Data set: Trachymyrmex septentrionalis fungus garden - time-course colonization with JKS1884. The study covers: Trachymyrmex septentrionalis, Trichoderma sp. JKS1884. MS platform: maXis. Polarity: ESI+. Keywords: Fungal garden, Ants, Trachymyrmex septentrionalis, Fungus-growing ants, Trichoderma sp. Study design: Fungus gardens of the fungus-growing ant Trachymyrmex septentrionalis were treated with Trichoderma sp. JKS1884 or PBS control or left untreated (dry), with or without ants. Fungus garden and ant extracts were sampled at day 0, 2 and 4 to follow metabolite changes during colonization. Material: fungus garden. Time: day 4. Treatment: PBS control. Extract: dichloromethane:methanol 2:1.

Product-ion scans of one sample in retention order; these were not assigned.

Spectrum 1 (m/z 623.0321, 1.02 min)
| m/z | rel. int. |
|---|---|
| 269.937 | 4 |
| 287.950 | 4 |
| 289.945 | 7 |
| 290.927 | 3 |
| 291.939 | 4 |
| 329.959 | 4 |
| 331.954 | 12 |
| 333.951 | 5 |
| 351.961 | 9 |
| 352.945 | 4 |
| 353.955 | 5 |
| 373.967 | 4 |
| 393.970 | 22 |
| 395.964 | 5 |
| 413.977 | 15 |
| 415.972 | 13 |
| 416.956 | 4 |
| 455.987 | 20 |
| 457.983 | 8 |
| 475.993 | 23 |
| 477.990 | 38 |
| 478.988 | 4 |
| 540.007 | 100 |
| 541.008 | 13 |
| 558.018 | 33 |
| 559.021 | 4 |
| 623.033 | 96 |

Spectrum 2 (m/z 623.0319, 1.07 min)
| m/z | rel. int. |
|---|---|
| 269.937 | 4 |
| 287.947 | 5 |
| 289.943 | 7 |
| 290.928 | 4 |
| 291.939 | 4 |
| 329.957 | 4 |
| 331.954 | 13 |
| 333.949 | 5 |
| 351.959 | 8 |
| 353.956 | 5 |
| 373.964 | 5 |
| 393.970 | 24 |
| 395.964 | 4 |
| 413.976 | 15 |
| 415.972 | 13 |
| 455.987 | 20 |
| 457.983 | 7 |
| 475.993 | 22 |
| 477.989 | 40 |
| 478.988 | 5 |
| 494.004 | 4 |
| 540.005 | 100 |
| 541.010 | 11 |
| 558.016 | 34 |
| 559.019 | 4 |
| 623.032 | 92 |

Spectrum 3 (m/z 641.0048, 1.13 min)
| m/z | rel. int. |
|---|---|
| 212.896 | 6 |
| 226.004 | 6 |
| 275.146 | 7 |
| 318.996 | 13 |
| 339.154 | 8 |
| 465.061 | 8 |
| 519.738 | 7 |
| 582.010 | 7 |
| 602.024 | 100 |
| 603.023 | 6 |
| 604.032 | 8 |
| 621.143 | 6 |
| 637.978 | 19 |

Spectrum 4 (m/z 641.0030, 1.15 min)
| m/z | rel. int. |
|---|---|
| 188.017 | 7 |
| 232.987 | 5 |
| 238.139 | 6 |
| 247.919 | 5 |
| 348.020 | 5 |
| 357.087 | 5 |
| 393.982 | 7 |
| 514.967 | 6 |
| 526.308 | 6 |
| 540.005 | 8 |
| 541.004 | 10 |
| 541.998 | 8 |
| 555.244 | 6 |
| 581.976 | 5 |
| 582.025 | 8 |
| 595.993 | 6 |
| 602.023 | 100 |
| 603.021 | 18 |
| 638.972 | 8 |
| 641.011 | 12 |

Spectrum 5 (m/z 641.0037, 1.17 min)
| m/z | rel. int. |
|---|---|
| 318.204 | 7 |
| 319.112 | 6 |
| 332.130 | 6 |
| 353.072 | 7 |
| 382.967 | 7 |
| 413.969 | 8 |
| 470.827 | 7 |
| 481.940 | 8 |
| 517.035 | 8 |
| 518.007 | 14 |
| 538.019 | 6 |
| 562.005 | 6 |
| 602.024 | 100 |
| 603.035 | 16 |
| 622.026 | 9 |
| 639.246 | 6 |
| 641.000 | 22 |

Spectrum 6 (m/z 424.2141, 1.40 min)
| m/z | rel. int. |
|---|---|
| 110.075 | 6 |
| 147.077 | 8 |
| 167.054 | 6 |
| 173.137 | 5 |
| 178.107 | 6 |
| 185.096 | 8 |
| 191.040 | 9 |
| 213.127 | 7 |
| 221.007 | 6 |
| 227.058 | 6 |
| 236.129 | 6 |
| 240.114 | 5 |
| 244.049 | 8 |
| 264.132 | 5 |
| 310.119 | 6 |
| 313.130 | 6 |
| 331.222 | 12 |
| 338.066 | 8 |
| 347.178 | 6 |
| 424.214 | 100 |

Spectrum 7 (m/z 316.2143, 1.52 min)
| m/z | rel. int. |
|---|---|
| 95.057 | 8 |
| 105.071 | 7 |
| 115.043 | 10 |
| 137.067 | 6 |
| 137.130 | 6 |
| 150.031 | 8 |
| 150.067 | 6 |
| 159.066 | 6 |
| 163.079 | 7 |
| 163.153 | 5 |
| 165.090 | 5 |
| 167.078 | 6 |
| 175.085 | 6 |
| 176.093 | 15 |
| 176.937 | 7 |
| 189.022 | 7 |
| 199.182 | 11 |
| 200.193 | 5 |
| 203.032 | 8 |
| 203.141 | 7 |
| 214.960 | 6 |
| 216.124 | 100 |
| 217.126 | 11 |
| 242.140 | 6 |
| 247.855 | 6 |
| 249.078 | 5 |
| 255.130 | 5 |
| 262.146 | 7 |
| 276.175 | 6 |

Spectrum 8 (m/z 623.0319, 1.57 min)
| m/z | rel. int. |
|---|---|
| 269.937 | 5 |
| 287.948 | 4 |
| 289.945 | 7 |
| 290.928 | 5 |
| 291.940 | 4 |
| 311.946 | 4 |
| 329.958 | 4 |
| 331.954 | 13 |
| 333.948 | 4 |
| 351.960 | 9 |
| 353.956 | 5 |
| 373.963 | 5 |
| 393.970 | 23 |
| 395.966 | 4 |
| 413.977 | 15 |
| 415.972 | 14 |
| 455.988 | 21 |
| 457.982 | 7 |
| 475.993 | 23 |
| 477.989 | 39 |
| 478.987 | 4 |
| 540.006 | 99 |
| 541.009 | 12 |
| 558.017 | 33 |
| 559.020 | 4 |
| 623.033 | 100 |

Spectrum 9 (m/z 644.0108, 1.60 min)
| m/z | rel. int. |
|---|---|
| 146.059 | 6 |
| 152.035 | 6 |
| 188.024 | 7 |
| 209.032 | 6 |
| 210.866 | 7 |
| 225.115 | 7 |
| 226.043 | 6 |
| 247.945 | 7 |
| 264.134 | 5 |
| 279.878 | 6 |
| 315.147 | 5 |
| 347.185 | 7 |
| 418.000 | 8 |
| 455.976 | 7 |
| 456.004 | 6 |
| 477.984 | 5 |
| 493.141 | 6 |
| 518.005 | 10 |
| 545.455 | 7 |
| 582.014 | 13 |
| 602.024 | 34 |
| 603.029 | 23 |
| 637.973 | 10 |
| 644.013 | 100 |

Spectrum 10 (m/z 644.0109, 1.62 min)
| m/z | rel. int. |
|---|---|
| 116.084 | 6 |
| 248.911 | 6 |
| 252.097 | 6 |
| 263.947 | 5 |
| 268.998 | 5 |
| 296.953 | 5 |
| 309.100 | 5 |
| 312.938 | 6 |
| 327.183 | 8 |
| 331.044 | 5 |
| 333.683 | 5 |
| 348.101 | 5 |
| 354.954 | 6 |
| 373.936 | 5 |
| 378.952 | 5 |
| 419.165 | 6 |
| 432.966 | 5 |
| 483.039 | 5 |
| 515.120 | 5 |
| 518.005 | 5 |
| 529.121 | 5 |
| 582.008 | 5 |
| 602.024 | 54 |
| 603.030 | 19 |
| 617.409 | 5 |
| 621.953 | 5 |
| 624.233 | 5 |
| 628.077 | 5 |
| 637.960 | 7 |
| 644.012 | 100 |

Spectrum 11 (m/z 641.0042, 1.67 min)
| m/z | rel. int. |
|---|---|
| 175.031 | 10 |
| 217.082 | 8 |
| 382.191 | 7 |
| 410.832 | 7 |
| 426.955 | 7 |
| 462.089 | 8 |
| 540.003 | 9 |
| 542.000 | 13 |
| 561.988 | 6 |
| 563.815 | 7 |
| 567.018 | 7 |
| 602.021 | 100 |
| 603.029 | 18 |
| 622.038 | 8 |
| 639.306 | 7 |
| 641.008 | 33 |

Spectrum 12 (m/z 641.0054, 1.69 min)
| m/z | rel. int. |
|---|---|
| 221.032 | 6 |
| 234.127 | 5 |
| 275.053 | 7 |
| 425.047 | 6 |
| 431.084 | 6 |
| 433.258 | 5 |
| 436.042 | 5 |
| 437.128 | 5 |
| 440.983 | 6 |
| 579.081 | 7 |
| 582.007 | 7 |
| 602.024 | 100 |
| 603.027 | 27 |
| 619.991 | 5 |
| 622.030 | 7 |
| 641.009 | 32 |

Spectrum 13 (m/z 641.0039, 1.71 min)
| m/z | rel. int. |
|---|---|
| 204.968 | 6 |
| 213.122 | 5 |
| 228.102 | 6 |
| 257.988 | 5 |
| 286.935 | 6 |
| 289.937 | 5 |
| 295.940 | 5 |
| 302.150 | 5 |
| 313.196 | 6 |
| 344.111 | 5 |
| 371.976 | 6 |
| 374.023 | 6 |
| 374.184 | 5 |
| 375.027 | 6 |
| 383.040 | 7 |
| 409.099 | 5 |
| 455.973 | 6 |
| 499.002 | 8 |
| 511.306 | 6 |
| 538.006 | 8 |
| 540.007 | 11 |
| 541.009 | 8 |
| 561.990 | 6 |
| 578.970 | 5 |
| 580.276 | 5 |
| 582.005 | 11 |
| 584.007 | 7 |
| 602.022 | 100 |
| 603.038 | 23 |
| 621.022 | 5 |

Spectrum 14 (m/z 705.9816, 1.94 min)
| m/z | rel. int. |
|---|---|
| 127.005 | 6 |
| 287.081 | 6 |
| 378.011 | 7 |
| 519.992 | 7 |
| 524.051 | 5 |
| 582.025 | 18 |
| 583.017 | 6 |
| 601.643 | 7 |
| 602.014 | 32 |
| 603.033 | 7 |
| 604.254 | 6 |
| 622.030 | 17 |
| 632.014 | 5 |
| 644.014 | 100 |
| 645.015 | 10 |
| 646.020 | 5 |
| 677.977 | 8 |
| 685.987 | 12 |
| 705.976 | 44 |

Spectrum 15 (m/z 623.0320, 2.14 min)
| m/z | rel. int. |
|---|---|
| 287.949 | 4 |
| 289.943 | 7 |
| 290.928 | 4 |
| 291.938 | 4 |
| 329.958 | 4 |
| 331.954 | 13 |
| 333.951 | 4 |
| 351.959 | 9 |
| 353.955 | 5 |
| 373.964 | 4 |
| 393.970 | 23 |
| 395.966 | 5 |
| 413.976 | 15 |
| 415.972 | 15 |
| 455.986 | 20 |
| 457.983 | 6 |
| 475.993 | 23 |
| 477.989 | 38 |
| 478.989 | 5 |
| 540.006 | 100 |
| 541.009 | 12 |
| 558.016 | 34 |
| 559.020 | 4 |
| 623.032 | 100 |

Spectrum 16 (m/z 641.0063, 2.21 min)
| m/z | rel. int. |
|---|---|
| 264.147 | 7 |
| 267.188 | 5 |
| 319.058 | 5 |
| 328.953 | 8 |
| 342.006 | 5 |
| 356.959 | 5 |
| 366.091 | 5 |
| 370.084 | 5 |
| 415.978 | 5 |
| 416.113 | 5 |
| 483.195 | 5 |
| 515.095 | 6 |
| 540.294 | 6 |
| 594.125 | 5 |
| 601.889 | 6 |
| 602.021 | 100 |
| 602.965 | 8 |
| 603.020 | 18 |
| 605.048 | 7 |
| 627.195 | 6 |
| 630.974 | 5 |
| 641.001 | 17 |

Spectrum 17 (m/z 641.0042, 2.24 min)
| m/z | rel. int. |
|---|---|
| 139.093 | 5 |
| 161.095 | 5 |
| 215.139 | 5 |
| 311.172 | 5 |
| 341.172 | 5 |
| 352.166 | 4 |
| 355.171 | 5 |
| 379.157 | 6 |
| 393.970 | 6 |
| 420.129 | 5 |
| 469.182 | 5 |
| 469.213 | 6 |
| 506.902 | 5 |
| 519.994 | 8 |
| 530.017 | 5 |
| 540.007 | 12 |
| 590.995 | 5 |
| 602.026 | 100 |
| 603.021 | 23 |
| 603.994 | 5 |
| 604.037 | 7 |
| 622.023 | 5 |
| 641.004 | 15 |

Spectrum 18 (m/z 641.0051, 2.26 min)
| m/z | rel. int. |
|---|---|
| 175.098 | 4 |
| 213.130 | 7 |
| 230.929 | 4 |
| 290.145 | 4 |
| 332.989 | 4 |
| 369.085 | 4 |
| 381.126 | 3 |
| 431.195 | 4 |
| 436.153 | 5 |
| 455.983 | 4 |
| 490.043 | 3 |
| 497.830 | 4 |
| 518.002 | 5 |
| 520.016 | 4 |
| 538.013 | 4 |
| 540.000 | 12 |
| 582.018 | 8 |
| 602.021 | 100 |
| 603.032 | 16 |
| 622.222 | 4 |
| 637.970 | 6 |
| 639.225 | 3 |

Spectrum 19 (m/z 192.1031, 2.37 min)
| m/z | rel. int. |
|---|---|
| 98.962 | 2 |
| 107.080 | 8 |
| 108.081 | 2 |
| 109.072 | 2 |
| 110.051 | 2 |
| 114.958 | 2 |
| 115.060 | 2 |
| 116.971 | 4 |
| 120.090 | 2 |
| 121.076 | 2 |
| 122.103 | 3 |
| 132.084 | 2 |
| 134.064 | 18 |
| 135.047 | 6 |
| 135.069 | 2 |
| 137.064 | 2 |
| 139.068 | 5 |
| 145.105 | 2 |
| 148.090 | 2 |
| 149.087 | 8 |
| 150.093 | 26 |
| 151.101 | 4 |
| 156.018 | 2 |
| 164.050 | 2 |
| 168.987 | 2 |
| 173.077 | 2 |
| 174.096 | 10 |
| 175.102 | 2 |
| 181.073 | 7 |
| 182.064 | 2 |
| 192.103 | 100 |

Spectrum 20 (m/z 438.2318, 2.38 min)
| m/z | rel. int. |
|---|---|
| 97.038 | 6 |
| 116.079 | 7 |
| 120.072 | 4 |
| 130.094 | 5 |
| 136.064 | 5 |
| 136.083 | 5 |
| 140.072 | 14 |
| 155.088 | 4 |
| 162.084 | 5 |
| 166.118 | 5 |
| 176.127 | 4 |
| 184.135 | 6 |
| 186.098 | 4 |
| 194.081 | 6 |
| 201.049 | 5 |
| 202.023 | 4 |
| 205.128 | 5 |
| 213.124 | 5 |
| 222.040 | 5 |
| 235.129 | 7 |
| 239.137 | 6 |
| 246.102 | 5 |
| 249.087 | 4 |
| 249.113 | 6 |
| 256.086 | 5 |
| 266.120 | 5 |
| 273.158 | 5 |
| 278.065 | 5 |
| 310.169 | 6 |
| 312.054 | 6 |
| 329.932 | 4 |
| 372.099 | 5 |
| 379.119 | 6 |
| 391.265 | 5 |
| 420.217 | 15 |
| 438.231 | 100 |

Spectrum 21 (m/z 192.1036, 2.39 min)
| m/z | rel. int. |
|---|---|
| 106.072 | 4 |
| 107.054 | 3 |
| 107.077 | 7 |
| 108.085 | 16 |
| 109.085 | 2 |
| 116.964 | 3 |
| 117.964 | 2 |
| 123.073 | 2 |
| 129.080 | 2 |
| 132.085 | 3 |
| 134.065 | 12 |
| 135.045 | 12 |
| 135.065 | 4 |
| 136.064 | 3 |
| 141.983 | 2 |
| 148.079 | 2 |
| 149.086 | 8 |
| 150.062 | 2 |
| 150.093 | 46 |
| 151.094 | 3 |
| 152.058 | 2 |
| 152.095 | 2 |
| 153.149 | 2 |
| 162.024 | 2 |
| 164.073 | 5 |
| 168.982 | 2 |
| 171.031 | 2 |
| 174.090 | 5 |
| 175.092 | 4 |
| 181.076 | 6 |
| 182.080 | 4 |
| 188.065 | 2 |
| 192.104 | 100 |

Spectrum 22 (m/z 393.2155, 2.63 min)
| m/z | rel. int. |
|---|---|
| 101.074 | 5 |
| 116.079 | 17 |
| 119.053 | 12 |
| 136.080 | 100 |
| 137.083 | 13 |
| 138.062 | 5 |
| 149.025 | 7 |
| 155.088 | 8 |
| 155.121 | 5 |
| 161.103 | 6 |
| 177.074 | 5 |
| 182.132 | 8 |
| 183.115 | 32 |
| 185.099 | 7 |
| 196.095 | 5 |
| 196.990 | 5 |
| 200.116 | 5 |
| 200.142 | 10 |
| 204.116 | 5 |
| 211.015 | 4 |
| 212.085 | 6 |
| 213.134 | 6 |
| 224.081 | 5 |
| 230.135 | 6 |
| 248.110 | 5 |
| 249.164 | 10 |
| 275.073 | 4 |
| 289.930 | 5 |
| 305.056 | 5 |
| 325.158 | 6 |
| 329.190 | 7 |
| 335.047 | 5 |
| 341.229 | 5 |
| 343.212 | 5 |
| 373.968 | 5 |
| 391.257 | 5 |

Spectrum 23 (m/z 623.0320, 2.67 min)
| m/z | rel. int. |
|---|---|
| 269.939 | 5 |
| 289.944 | 6 |
| 290.927 | 4 |
| 291.940 | 4 |
| 331.954 | 12 |
| 351.959 | 7 |
| 353.956 | 5 |
| 373.964 | 4 |
| 393.971 | 21 |
| 395.965 | 4 |
| 413.977 | 13 |
| 415.973 | 11 |
| 455.987 | 17 |
| 457.983 | 6 |
| 475.994 | 20 |
| 477.989 | 36 |
| 478.987 | 4 |
| 540.007 | 98 |
| 541.008 | 11 |
| 558.017 | 33 |
| 559.019 | 4 |
| 623.032 | 100 |

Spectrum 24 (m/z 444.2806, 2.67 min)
| m/z | rel. int. |
|---|---|
| 104.079 | 10 |
| 115.053 | 8 |
| 129.108 | 6 |
| 143.122 | 8 |
| 155.114 | 5 |
| 161.096 | 35 |
| 162.084 | 5 |
| 171.113 | 14 |
| 173.096 | 5 |
| 185.169 | 5 |
| 186.092 | 5 |
| 197.135 | 6 |
| 198.100 | 5 |
| 199.094 | 5 |
| 199.183 | 100 |
| 200.188 | 14 |
| 201.126 | 7 |
| 205.065 | 4 |
| 206.082 | 5 |
| 211.183 | 4 |
| 218.117 | 34 |
| 219.103 | 4 |
| 223.069 | 4 |
| 227.176 | 21 |
| 228.096 | 7 |
| 228.134 | 12 |
| 229.120 | 7 |
| 230.067 | 4 |
| 230.121 | 6 |
| 246.114 | 4 |
| 265.123 | 10 |
| 341.179 | 5 |
| 341.225 | 4 |
| 357.175 | 7 |
| 358.182 | 6 |
| 406.196 | 5 |

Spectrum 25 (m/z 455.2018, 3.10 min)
| m/z | rel. int. |
|---|---|
| 105.075 | 7 |
| 120.085 | 6 |
| 130.066 | 3 |
| 132.084 | 56 |
| 133.088 | 5 |
| 155.121 | 3 |
| 178.088 | 100 |
| 179.093 | 15 |
| 183.115 | 6 |
| 200.141 | 20 |
| 228.136 | 5 |
| 250.111 | 4 |
| 278.103 | 10 |
| 296.113 | 87 |
| 297.115 | 12 |

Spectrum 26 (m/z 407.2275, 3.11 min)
| m/z | rel. int. |
|---|---|
| 120.086 | 22 |
| 123.048 | 3 |
| 152.111 | 38 |
| 153.116 | 4 |
| 166.052 | 100 |
| 167.055 | 8 |
| 186.095 | 7 |
| 196.147 | 4 |
| 197.129 | 3 |
| 204.066 | 36 |
| 205.071 | 4 |
| 230.130 | 14 |
| 231.112 | 9 |
| 232.058 | 8 |
| 249.091 | 3 |
| 317.150 | 4 |
| 345.142 | 7 |

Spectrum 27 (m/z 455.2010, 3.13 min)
| m/z | rel. int. |
|---|---|
| 101.029 | 13 |
| 105.074 | 9 |
| 110.079 | 12 |
| 119.039 | 6 |
| 119.079 | 7 |
| 120.084 | 15 |
| 132.086 | 38 |
| 133.086 | 11 |
| 135.080 | 6 |
| 144.107 | 9 |
| 146.082 | 6 |
| 155.122 | 10 |
| 166.062 | 7 |
| 171.150 | 6 |
| 178.089 | 100 |
| 178.143 | 7 |
| 179.092 | 14 |
| 183.111 | 14 |
| 188.065 | 6 |
| 197.111 | 7 |
| 198.085 | 7 |
| 200.068 | 11 |
| 200.141 | 30 |
| 201.123 | 9 |
| 204.101 | 6 |
| 228.134 | 11 |
| 229.161 | 12 |
| 240.041 | 8 |
| 245.128 | 6 |
| 273.056 | 7 |
| 278.099 | 9 |
| 281.137 | 7 |
| 296.110 | 71 |
| 296.912 | 6 |
| 297.120 | 16 |
| 409.245 | 10 |

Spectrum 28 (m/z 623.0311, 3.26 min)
| m/z | rel. int. |
|---|---|
| 269.938 | 4 |
| 287.948 | 4 |
| 289.943 | 7 |
| 290.928 | 4 |
| 291.938 | 4 |
| 329.958 | 4 |
| 331.953 | 11 |
| 351.961 | 8 |
| 353.955 | 4 |
| 393.970 | 23 |
| 395.966 | 4 |
| 413.978 | 15 |
| 415.972 | 14 |
| 455.988 | 21 |
| 457.984 | 6 |
| 475.993 | 23 |
| 477.989 | 36 |
| 478.986 | 5 |
| 540.006 | 100 |
| 541.009 | 12 |
| 558.017 | 31 |
| 559.020 | 4 |
| 623.032 | 96 |

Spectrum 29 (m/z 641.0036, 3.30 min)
| m/z | rel. int. |
|---|---|
| 116.067 | 7 |
| 151.042 | 7 |
| 157.143 | 7 |
| 197.115 | 8 |
| 211.072 | 9 |
| 212.127 | 9 |
| 213.127 | 9 |
| 215.139 | 10 |
| 227.171 | 7 |
| 233.091 | 11 |
| 263.144 | 9 |
| 276.093 | 9 |
| 279.134 | 7 |
| 290.054 | 7 |
| 315.112 | 7 |
| 329.127 | 8 |
| 331.192 | 10 |
| 333.134 | 8 |
| 333.208 | 17 |
| 334.209 | 10 |
| 361.147 | 7 |
| 396.242 | 7 |
| 407.016 | 7 |
| 407.162 | 8 |
| 414.226 | 8 |
| 415.210 | 9 |
| 445.092 | 7 |
| 455.983 | 13 |
| 528.292 | 10 |
| 550.712 | 9 |
| 562.026 | 10 |
| 602.025 | 100 |
| 603.038 | 15 |
| 622.028 | 13 |
| 639.295 | 12 |
| 641.009 | 10 |

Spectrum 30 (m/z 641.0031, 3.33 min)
| m/z | rel. int. |
|---|---|
| 117.081 | 8 |
| 125.992 | 8 |
| 129.082 | 10 |
| 140.145 | 7 |
| 189.125 | 10 |
| 213.127 | 18 |
| 227.973 | 9 |
| 228.131 | 10 |
| 243.083 | 12 |
| 243.115 | 11 |
| 244.192 | 9 |
| 263.162 | 9 |
| 272.128 | 11 |
| 279.146 | 11 |
| 281.101 | 11 |
| 287.142 | 9 |
| 326.249 | 9 |
| 343.138 | 8 |
| 347.146 | 10 |
| 359.119 | 8 |
| 368.214 | 14 |
| 382.224 | 8 |
| 395.248 | 12 |
| 399.152 | 7 |
| 412.228 | 8 |
| 492.197 | 8 |
| 510.199 | 8 |
| 539.948 | 8 |
| 582.018 | 15 |
| 602.023 | 100 |
| 603.007 | 9 |
| 622.029 | 11 |
| 638.324 | 10 |
| 639.295 | 9 |
| 639.345 | 11 |
| 641.001 | 24 |

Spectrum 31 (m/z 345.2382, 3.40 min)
| m/z | rel. int. |
|---|---|
| 109.069 | 6 |
| 114.098 | 7 |
| 114.131 | 100 |
| 116.070 | 5 |
| 120.087 | 23 |
| 157.112 | 6 |
| 168.120 | 5 |
| 173.130 | 8 |
| 175.119 | 10 |
| 183.122 | 5 |
| 185.034 | 5 |
| 185.103 | 26 |
| 186.095 | 5 |
| 197.127 | 8 |
| 199.143 | 8 |
| 201.093 | 7 |
| 203.111 | 5 |
| 209.058 | 5 |
| 210.133 | 5 |
| 226.160 | 5 |
| 231.138 | 5 |
| 233.163 | 13 |
| 248.155 | 5 |
| 254.109 | 5 |
| 261.159 | 13 |
| 264.085 | 7 |
| 265.155 | 6 |
| 271.175 | 6 |
| 274.219 | 6 |
| 281.145 | 7 |
| 283.129 | 5 |
| 288.198 | 7 |
| 290.149 | 5 |
| 293.176 | 8 |
| 299.157 | 6 |
| 327.138 | 8 |

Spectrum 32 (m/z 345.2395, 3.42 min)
| m/z | rel. int. |
|---|---|
| 114.107 | 11 |
| 114.133 | 100 |
| 116.074 | 10 |
| 120.086 | 17 |
| 131.054 | 8 |
| 146.038 | 6 |
| 146.123 | 6 |
| 157.064 | 7 |
| 173.130 | 20 |
| 175.125 | 28 |
| 185.104 | 8 |
| 185.158 | 6 |
| 186.118 | 8 |
| 187.076 | 7 |
| 201.129 | 8 |
| 203.112 | 8 |
| 213.104 | 7 |
| 213.126 | 6 |
| 226.139 | 6 |
| 227.181 | 6 |
| 233.166 | 15 |
| 237.165 | 8 |
| 239.161 | 10 |
| 243.188 | 6 |
| 247.109 | 7 |
| 251.123 | 9 |
| 251.155 | 12 |
| 255.137 | 9 |
| 260.187 | 7 |
| 261.159 | 8 |
| 268.081 | 6 |
| 271.173 | 17 |
| 303.155 | 8 |
| 310.163 | 7 |
| 329.133 | 9 |
| 343.242 | 6 |

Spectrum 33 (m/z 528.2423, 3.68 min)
| m/z | rel. int. |
|---|---|
| 135.087 | 3 |
| 147.126 | 3 |
| 152.043 | 3 |
| 158.107 | 3 |
| 165.021 | 5 |
| 185.095 | 3 |
| 186.010 | 3 |
| 188.065 | 4 |
| 191.088 | 4 |
| 204.107 | 3 |
| 205.057 | 4 |
| 222.084 | 27 |
| 229.126 | 5 |
| 242.159 | 5 |
| 249.111 | 3 |
| 250.078 | 18 |
| 261.305 | 3 |
| 271.161 | 4 |
| 287.139 | 3 |
| 291.152 | 5 |
| 301.156 | 7 |
| 316.035 | 3 |
| 321.154 | 22 |
| 339.134 | 3 |
| 360.100 | 3 |
| 389.188 | 3 |
| 398.161 | 16 |
| 399.170 | 8 |
| 415.192 | 4 |
| 429.174 | 3 |
| 433.106 | 4 |
| 470.203 | 5 |
| 497.243 | 3 |
| 510.221 | 5 |
| 511.233 | 7 |
| 528.241 | 100 |

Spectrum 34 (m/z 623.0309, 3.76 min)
| m/z | rel. int. |
|---|---|
| 204.976 | 4 |
| 269.938 | 4 |
| 287.948 | 4 |
| 289.944 | 7 |
| 290.927 | 5 |
| 291.939 | 4 |
| 329.958 | 5 |
| 331.953 | 13 |
| 333.949 | 4 |
| 351.959 | 9 |
| 353.956 | 6 |
| 373.962 | 5 |
| 391.975 | 4 |
| 393.970 | 23 |
| 395.966 | 4 |
| 413.976 | 16 |
| 415.972 | 15 |
| 455.988 | 21 |
| 457.982 | 6 |
| 475.993 | 26 |
| 477.989 | 42 |
| 478.987 | 5 |
| 540.005 | 100 |
| 541.008 | 13 |
| 558.018 | 33 |
| 559.019 | 4 |
| 623.032 | 98 |

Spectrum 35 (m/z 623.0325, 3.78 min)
| m/z | rel. int. |
|---|---|
| 269.938 | 4 |
| 287.949 | 4 |
| 289.943 | 6 |
| 290.928 | 3 |
| 291.940 | 4 |
| 329.957 | 4 |
| 331.953 | 12 |
| 333.947 | 3 |
| 351.959 | 8 |
| 353.957 | 5 |
| 373.963 | 4 |
| 393.970 | 22 |
| 395.965 | 4 |
| 413.976 | 15 |
| 415.973 | 13 |
| 455.987 | 18 |
| 457.982 | 5 |
| 475.992 | 22 |
| 477.989 | 36 |
| 478.991 | 5 |
| 540.006 | 100 |
| 541.008 | 12 |
| 558.017 | 33 |
| 559.021 | 4 |
| 623.032 | 93 |

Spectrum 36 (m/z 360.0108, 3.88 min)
| m/z | rel. int. |
|---|---|
| 100.042 | 7 |
| 120.090 | 11 |
| 144.112 | 7 |
| 157.099 | 8 |
| 159.085 | 13 |
| 159.120 | 8 |
| 181.067 | 11 |
| 181.127 | 7 |
| 195.119 | 9 |
| 203.108 | 22 |
| 213.159 | 7 |
| 223.155 | 10 |
| 225.127 | 10 |
| 227.067 | 8 |
| 241.117 | 13 |
| 243.105 | 8 |
| 247.152 | 11 |
| 251.143 | 8 |
| 265.159 | 10 |
| 266.164 | 13 |
| 269.133 | 7 |
| 281.153 | 7 |
| 283.170 | 71 |
| 284.174 | 21 |
| 291.946 | 8 |
| 296.173 | 8 |
| 297.147 | 100 |
| 298.161 | 8 |
| 300.092 | 7 |
| 310.179 | 7 |
| 314.183 | 18 |
| 315.164 | 12 |
| 325.177 | 11 |
| 328.240 | 8 |
| 341.194 | 7 |
| 343.198 | 10 |

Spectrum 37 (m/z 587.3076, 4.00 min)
| m/z | rel. int. |
|---|---|
| 116.077 | 7 |
| 185.173 | 3 |
| 201.095 | 4 |
| 213.124 | 100 |
| 214.127 | 17 |
| 234.113 | 76 |
| 235.117 | 13 |
| 262.109 | 26 |
| 263.109 | 5 |
| 263.140 | 14 |
| 558.013 | 12 |

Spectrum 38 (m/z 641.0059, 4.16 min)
| m/z | rel. int. |
|---|---|
| 147.082 | 10 |
| 184.078 | 9 |
| 202.049 | 6 |
| 215.098 | 7 |
| 233.137 | 6 |
| 243.158 | 7 |
| 244.176 | 6 |
| 268.114 | 8 |
| 279.044 | 7 |
| 282.176 | 7 |
| 289.174 | 9 |
| 291.199 | 6 |
| 301.105 | 6 |
| 304.061 | 9 |
| 329.168 | 6 |
| 342.188 | 6 |
| 391.215 | 7 |
| 426.291 | 9 |
| 435.971 | 6 |
| 449.059 | 6 |
| 449.221 | 8 |
| 466.246 | 7 |
| 487.156 | 6 |
| 515.331 | 9 |
| 518.007 | 6 |
| 521.230 | 6 |
| 525.253 | 6 |
| 546.166 | 6 |
| 565.277 | 6 |
| 582.003 | 6 |
| 602.024 | 100 |
| 603.024 | 20 |
| 603.955 | 6 |
| 614.242 | 6 |
| 622.025 | 8 |
| 641.003 | 11 |

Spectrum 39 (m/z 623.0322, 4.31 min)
| m/z | rel. int. |
|---|---|
| 125.996 | 5 |
| 269.937 | 4 |
| 287.948 | 4 |
| 289.942 | 8 |
| 291.939 | 4 |
| 309.951 | 4 |
| 329.958 | 4 |
| 331.952 | 13 |
| 333.949 | 4 |
| 351.960 | 10 |
| 353.956 | 4 |
| 373.962 | 4 |
| 393.970 | 25 |
| 395.967 | 4 |
| 413.976 | 14 |
| 415.971 | 15 |
| 455.986 | 22 |
| 457.981 | 7 |
| 475.993 | 25 |
| 477.988 | 40 |
| 478.985 | 5 |
| 540.006 | 100 |
| 541.007 | 12 |
| 558.017 | 36 |
| 559.018 | 4 |
| 623.031 | 97 |

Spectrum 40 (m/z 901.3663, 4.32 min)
| m/z | rel. int. |
|---|---|
| 143.120 | 2 |
| 169.092 | 2 |
| 177.048 | 2 |
| 189.095 | 2 |
| 196.914 | 2 |
| 203.103 | 2 |
| 205.083 | 2 |
| 217.143 | 2 |
| 242.109 | 2 |
| 245.140 | 2 |
| 255.153 | 2 |
| 258.915 | 2 |
| 279.144 | 2 |
| 280.095 | 2 |
| 282.146 | 2 |
| 329.152 | 2 |
| 333.087 | 2 |
| 357.022 | 2 |
| 373.214 | 2 |
| 455.251 | 2 |
| 463.178 | 2 |
| 469.023 | 2 |
| 535.148 | 2 |
| 551.245 | 2 |
| 611.243 | 2 |
| 619.365 | 2 |
| 622.026 | 2 |
| 644.024 | 2 |
| 644.978 | 2 |
| 659.091 | 2 |
| 675.244 | 2 |
| 687.186 | 2 |
| 688.307 | 2 |
| 885.338 | 2 |
| 899.369 | 2 |
| 901.366 | 100 |
